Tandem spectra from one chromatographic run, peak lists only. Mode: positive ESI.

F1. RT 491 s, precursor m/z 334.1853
101.1243 (207)  109.1456 (178)  111.1103 (133)  113.1145 (209)  115.0953 (198)  123.1485 (78)  127.1431 (104)  157.1483 (151)
169.1551 (172)  171.0818 (216)  203.2254 (89)  215.1483 (112)  271.0483 (95)  274.1999 (162)  298.3525 (83)  299.2432 (177)
316.2266 (559)  317.1884 (999)

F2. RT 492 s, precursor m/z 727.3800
369.1815 (107)  557.1969 (31)  613.2682 (342)  669.3303 (999)  727.3827 (436)

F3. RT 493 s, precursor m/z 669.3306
181.0259 (207)  189.0311 (36)  227.0467 (36)  245.0936 (81)  283.1093 (124)  313.1197 (323)  369.1820 (999)  383.1982 (33)
501.1435 (41)  557.2062 (532)  613.2689 (812)  669.3309 (327)

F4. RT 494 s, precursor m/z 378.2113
97.1191 (358)  99.0719 (521)  101.1388 (275)  113.1311 (301)  115.0590 (425)  123.0950 (220)  137.1251 (152)  141.1407 (246)
157.0900 (362)  195.1611 (211)  230.8538 (98)  248.2003 (508)  318.3639 (204)  319.3100 (705)  342.2730 (144)  343.2509 (228)
360.3416 (999)  361.2247 (591)

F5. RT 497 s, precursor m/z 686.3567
627.4185 (36)  651.5741 (47)  667.9584 (37)  668.7926 (110)  669.4462 (999)

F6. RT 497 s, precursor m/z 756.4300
117.0912 (34)  123.0420 (71)  133.0858 (167)  177.1120 (62)  184.0732 (110)  220.1709 (36)  276.2627 (33)  280.9199 (38)
369.1820 (157)  422.4530 (38)  442.2333 (33)  452.3540 (33)  524.3196 (33)  547.4039 (37)  557.2084 (47)  613.2682 (522)
669.3304 (999)  756.4385 (181)

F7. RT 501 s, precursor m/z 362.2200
97.0978 (129)  99.0862 (196)  111.1022 (87)  115.1440 (131)  123.1486 (116)  141.0904 (62)  157.0086 (148)  215.2157 (61)
232.1994 (59)  285.1885 (57)  299.2901 (65)  302.2315 (95)  303.3248 (833)  321.2383 (62)  327.3216 (98)  343.2564 (71)
344.3117 (324)  345.2119 (999)

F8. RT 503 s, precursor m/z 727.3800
123.0409 (110)  137.0561 (62)  193.0850 (60)  195.0992 (55)  225.2177 (40)  225.2354 (38)  234.2948 (51)  237.1095 (54)
241.8454 (48)  369.1774 (76)  513.5417 (40)  562.5735 (38)  613.2685 (445)  655.3907 (117)  669.3297 (999)  673.2632 (50)
686.7139 (41)  727.3816 (399)

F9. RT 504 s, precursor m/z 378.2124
98.9750 (49)  318.2097 (999)  319.1935 (559)  336.2201 (246)

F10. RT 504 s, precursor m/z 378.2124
97.0916 (35)  99.0905 (32)  115.0543 (30)  318.2386 (353)  319.2184 (999)  320.2653 (42)  360.2975 (93)  361.2658 (63)

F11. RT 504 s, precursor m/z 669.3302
181.0257 (160)  227.0470 (31)  245.0934 (75)  283.1091 (107)  313.1194 (277)  369.1818 (999)  383.1979 (34)  501.1420 (38)
557.2056 (512)  613.2680 (943)  669.3284 (403)

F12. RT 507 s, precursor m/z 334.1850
97.1094 (255)  99.0772 (245)  101.0268 (204)  109.1081 (151)  113.0553 (197)  115.1366 (205)  123.0688 (118)  149.0947 (196)
157.0898 (161)  167.0591 (162)  169.1185 (259)  171.1066 (264)  187.2141 (126)  215.1360 (177)  274.3005 (240)  299.2061 (117)
316.2304 (612)  317.1467 (999)

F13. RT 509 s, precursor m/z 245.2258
107.1253 (116)  119.1046 (219)  121.0999 (401)  123.1329 (148)  133.1056 (495)  135.1283 (336)  147.1287 (662)  149.0986 (543)
161.1478 (856)  171.1265 (133)  175.1388 (999)  185.1169 (93)  187.1633 (85)  189.2101 (644)  199.2232 (67)  203.2492 (417)
217.1765 (502)  227.1783 (329)

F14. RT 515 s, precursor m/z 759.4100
123.0413 (40)  164.9202 (42)  184.0729 (199)  241.0618 (52)  245.0932 (96)  283.2628 (40)  284.2663 (34)  371.1975 (50)
401.2077 (999)  661.4370 (43)  701.3562 (350)

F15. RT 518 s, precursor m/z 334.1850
97.1316 (409)  99.1067 (165)  101.1292 (326)  111.0938 (128)  131.0567 (106)  149.0117 (132)  157.1042 (204)  167.0937 (107)
169.1724 (259)  171.1702 (305)  204.2431 (93)  215.0703 (88)  243.1009 (132)  274.2312 (178)  276.1597 (89)  299.2244 (246)
316.2355 (658)  317.1831 (999)

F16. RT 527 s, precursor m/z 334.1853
99.0275 (183)  101.0649 (353)  111.0832 (125)  115.1375 (229)  123.1380 (161)  157.0667 (264)  167.1594 (189)  169.1200 (379)
171.1582 (240)  215.2019 (223)  229.0156 (76)  274.2838 (149)  276.1826 (92)  288.1839 (125)  298.3350 (93)  299.2130 (213)
316.3134 (852)  317.2105 (999)

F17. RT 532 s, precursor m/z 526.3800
104.1066 (68)  184.0730 (999)  185.0767 (375)  186.0773 (264)  199.1328 (31)  283.2624 (42)  508.3646 (55)  526.3803 (149)

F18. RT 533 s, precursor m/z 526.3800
184.0780 (558)  185.0934 (258)  186.0704 (181)  327.2991 (33)  506.4747 (37)  507.4477 (77)  508.4170 (999)  509.4198 (346)

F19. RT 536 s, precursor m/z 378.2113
97.0988 (461)  99.1302 (668)  101.1336 (366)  109.0909 (168)  111.0767 (231)  113.0423 (329)  115.0493 (373)  141.1491 (227)
142.1819 (129)  157.1297 (411)  231.1795 (143)  248.1613 (402)  265.2095 (115)  318.2969 (189)  319.3091 (274)  343.2308 (215)
360.3448 (999)  361.2559 (827)

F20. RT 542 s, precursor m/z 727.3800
325.2404 (292)  351.1104 (312)  367.2094 (316)  425.2230 (311)  439.2083 (293)  483.3433 (519)  495.2461 (424)  539.2469 (415)
597.2665 (994)  613.2805 (293)  629.4734 (408)  667.3586 (925)  668.8855 (376)  669.5179 (773)  683.2500 (380)  695.4783 (325)
709.4047 (999)  710.5400 (601)

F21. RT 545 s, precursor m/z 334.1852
99.0730 (186)  101.0912 (266)  109.1434 (159)  111.1298 (111)  115.1068 (263)  124.9588 (113)  141.1451 (133)  149.1396 (189)
157.0940 (204)  167.1915 (115)  169.1423 (233)  171.1577 (172)  215.1160 (152)  274.1729 (119)  276.3288 (105)  299.2297 (185)
316.2956 (699)  317.1968 (999)

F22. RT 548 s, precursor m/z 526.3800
104.1067 (397)  105.1099 (125)  184.0732 (999)  185.0768 (335)  186.0776 (194)  507.3635 (46)  508.3665 (108)  526.3764 (237)

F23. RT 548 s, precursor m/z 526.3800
184.0747 (246)  185.0502 (75)  507.4034 (999)  508.3854 (499)

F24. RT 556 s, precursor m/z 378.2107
95.1093 (141)  97.0939 (680)  99.0680 (695)  111.0331 (294)  113.1021 (357)  115.1032 (405)  123.1313 (280)  141.1743 (209)
155.1808 (142)  157.0436 (433)  171.1453 (121)  195.2335 (122)  248.1076 (342)  318.2663 (293)  343.2664 (180)  359.3832 (160)
360.3196 (999)  361.1589 (790)

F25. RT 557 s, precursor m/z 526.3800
104.1067 (481)  105.1099 (116)  184.0730 (999)  185.0767 (394)  186.0776 (262)  508.3658 (103)  526.3771 (288)

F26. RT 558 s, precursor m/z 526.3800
184.0921 (212)  185.0966 (78)  186.0838 (45)  506.4643 (42)  507.4616 (339)  508.4484 (999)

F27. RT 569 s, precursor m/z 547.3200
269.0719 (46)  387.1948 (59)  405.3647 (80)  415.4189 (48)  417.3143 (194)  433.3693 (65)  443.3674 (45)  459.3781 (140)
485.4990 (103)  487.3266 (625)  488.3459 (185)  489.4027 (130)  503.3969 (92)  511.4858 (122)  512.3933 (66)  528.7028 (310)
529.4763 (999)  530.3522 (325)

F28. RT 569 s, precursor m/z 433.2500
319.2830 (46)  321.1789 (71)  333.2302 (34)  345.2544 (43)  373.2940 (61)  375.3404 (76)  387.1871 (66)  389.3273 (56)
397.3697 (102)  398.3565 (34)  401.3391 (30)  405.4793 (85)  414.7176 (120)  415.4150 (999)  416.2875 (317)

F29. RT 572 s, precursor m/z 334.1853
97.0945 (209)  99.0390 (132)  101.0896 (345)  109.1080 (162)  111.1043 (129)  113.1103 (218)  115.1325 (294)  123.1420 (195)
149.0149 (191)  157.0570 (153)  167.0916 (127)  169.1683 (320)  171.1869 (245)  215.1564 (215)  274.0843 (114)  299.1539 (171)
316.1997 (635)  317.2395 (999)

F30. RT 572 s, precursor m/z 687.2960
123.0416 (43)  198.9917 (199)  331.0855 (233)  387.1477 (607)  519.1081 (125)  575.1708 (738)  631.2335 (999)  687.2925 (230)

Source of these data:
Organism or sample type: Homo sapiens
Instrument: LTQ Velos ETD
Method: LC-MS/MS lipidomics positive mode
Material: blood plasma
Clinical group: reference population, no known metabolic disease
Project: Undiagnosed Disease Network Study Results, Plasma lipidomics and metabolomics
